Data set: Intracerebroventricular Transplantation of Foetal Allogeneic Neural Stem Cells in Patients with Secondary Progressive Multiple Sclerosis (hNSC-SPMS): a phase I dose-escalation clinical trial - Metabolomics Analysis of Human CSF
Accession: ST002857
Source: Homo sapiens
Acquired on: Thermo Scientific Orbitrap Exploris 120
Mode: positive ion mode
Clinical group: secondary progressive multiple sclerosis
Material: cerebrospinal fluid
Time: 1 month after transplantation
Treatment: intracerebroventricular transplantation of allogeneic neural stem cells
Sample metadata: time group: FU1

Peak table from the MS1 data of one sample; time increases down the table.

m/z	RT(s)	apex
497.811	114	3.2e5
488.343	114	3.1e5
346.227	114	3.1e5
559.369	114	3.1e5
554.176	114	3.0e5
647.422	114	2.9e5
442.793	114	2.8e5
412.267	114	2.7e5
752.501	114	2.7e5
423.258	114	2.5e5
515.343	114	2.5e5
98.014	114	2.4e5
434.280	114	2.1e5
213.160	114	1.7e5
273.097	114	1.3e5
89.008	114	1.2e5
109.101	114	1.2e5
561.128	114	1.1e5
311.147	114	5.9e4
180.102	114	4.6e4
212.047	114	5.2e5
84.044	114	3.7e5
521.135	114	9.1e4
551.304	114	6.6e4
115.039	114	5.6e4
201.991	114	4.4e4
636.148	114	4.3e4
246.243	115	7.6e5
175.034	115	2.6e5
137.133	115	2.5e5
313.162	115	2.2e5
102.509	115	2.1e5
282.279	115	6.9e4
507.278	115	6.8e4
141.091	115	6.6e4
639.357	115	6.6e4
235.094	115	6.0e4
369.352	115	4.6e4
194.118	115	4.6e4
441.246	115	2.7e5
156.991	115	1.6e5
68.993	115	1.3e5
595.331	115	9.6e4
546.348	115	8.3e4
174.953	115	8.1e4
253.141	115	7.2e4
634.401	115	5.6e4
213.149	115	5.5e4
173.982	115	4.9e4
171.014	115	3.3e5
194.030	115	2.7e5
88.509	115	1.9e5
239.162	115	1.5e5
327.217	115	1.2e5
151.075	115	4.8e4
239.237	115	4.7e4
199.096	115	4.4e4
460.792	116	6.9e5
441.256	116	5.2e5
482.805	116	5.0e5
419.243	116	4.8e5
458.314	116	3.7e5
504.818	116	3.7e5
463.270	116	3.4e5
408.252	116	3.3e5
526.831	116	3.1e5
452.279	116	3.0e5
485.283	116	3.0e5
480.327	116	2.7e5
99.014	116	2.7e5
449.801	116	2.7e5
367.209	116	2.6e5
441.288	116	2.4e5
471.814	116	1.9e5
502.341	116	1.9e5
114.017	116	1.9e5
548.845	116	1.9e5
474.292	116	1.7e5
485.314	116	1.4e5
110.519	116	1.2e5
585.271	116	1.1e5
291.196	116	8.5e4
337.162	116	6.7e4
291.120	116	6.3e4
277.104	116	5.5e4
279.232	116	5.1e4
353.157	116	6.9e5
683.419	116	5.2e5
678.464	116	5.0e5
397.230	116	4.9e5
414.288	116	4.6e5
436.301	116	4.6e5
722.490	116	4.2e5
153.055	116	3.6e5
375.217	116	3.5e5
386.239	116	3.5e5
375.248	116	3.3e5
727.446	116	3.3e5
383.762	116	3.3e5
405.775	116	3.3e5
372.739	116	3.2e5
397.261	116	3.1e5
427.788	116	2.9e5
267.157	116	2.7e5
766.516	116	2.6e5
364.226	116	2.5e5
353.235	116	2.1e5
287.017	116	1.3e5
127.112	116	1.2e5
227.164	116	1.1e5
225.043	116	1.1e5
145.122	116	8.4e4
136.062	116	7.7e4
128.107	116	6.2e4
223.094	116	5.6e4
309.131	116	4.5e4
639.393	116	4.8e5
634.438	116	4.4e5
595.367	116	3.7e5
345.227	116	3.4e5
590.411	116	3.2e5
546.385	116	2.0e5
617.411	116	1.5e5
573.385	116	1.3e5
132.531	116	8.5e4
152.995	116	8.1e4
118.050	116	5.6e4
187.097	116	5.0e4
158.964	116	4.5e5
166.112	116	4.3e5
159.969	116	4.1e5
302.020	116	3.9e5
191.071	116	3.8e5
223.988	116	3.3e5
118.528	116	3.1e5
140.107	116	3.1e5
135.003	116	2.5e5
199.169	116	2.3e5
111.522	116	2.3e5
172.956	116	2.3e5
131.534	116	1.9e5
283.030	116	1.9e5
551.341	116	1.7e5
180.990	116	1.7e5
207.087	116	1.6e5
195.993	116	1.4e5
186.981	116	1.2e5
181.988	116	1.2e5
341.033	116	1.1e5
139.988	116	1.1e5
185.983	116	1.0e5
132.102	116	1.0e5
259.154	116	8.0e4
139.963	116	7.7e4
201.991	116	6.8e4
327.253	116	5.6e4
338.342	116	4.9e4
227.128	116	4.9e4
177.040	117	7.4e5
150.044	117	5.2e5
169.035	117	4.3e5
109.522	117	2.9e5
192.051	117	2.4e5
151.024	117	2.1e5
279.120	117	1.9e5
599.879	117	1.1e5
169.122	117	1.0e5
743.194	117	5.8e4
533.839	117	4.1e5
555.852	117	2.4e5
531.361	117	2.3e5
331.209	117	1.8e5
536.317	117	1.7e5
577.865	117	1.6e5
503.313	117	1.6e5
514.334	117	1.1e5
274.165	117	8.0e4
201.112	117	6.2e4
160.097	117	5.1e4
239.128	117	4.6e4
489.813	117	5.7e5
511.826	117	4.4e5
465.322	117	3.7e5
487.335	117	3.6e5
470.277	117	3.5e5
509.348	117	3.1e5
519.139	117	3.1e5
456.809	117	2.8e5
492.291	117	2.7e5
478.822	117	2.4e5
459.286	117	2.3e5
470.309	117	2.1e5
514.304	117	2.1e5
107.071	117	2.1e5
481.300	117	2.0e5
448.296	117	1.9e5
500.835	117	1.6e5
295.227	117	1.5e5
492.322	117	1.4e5
555.176	117	1.3e5
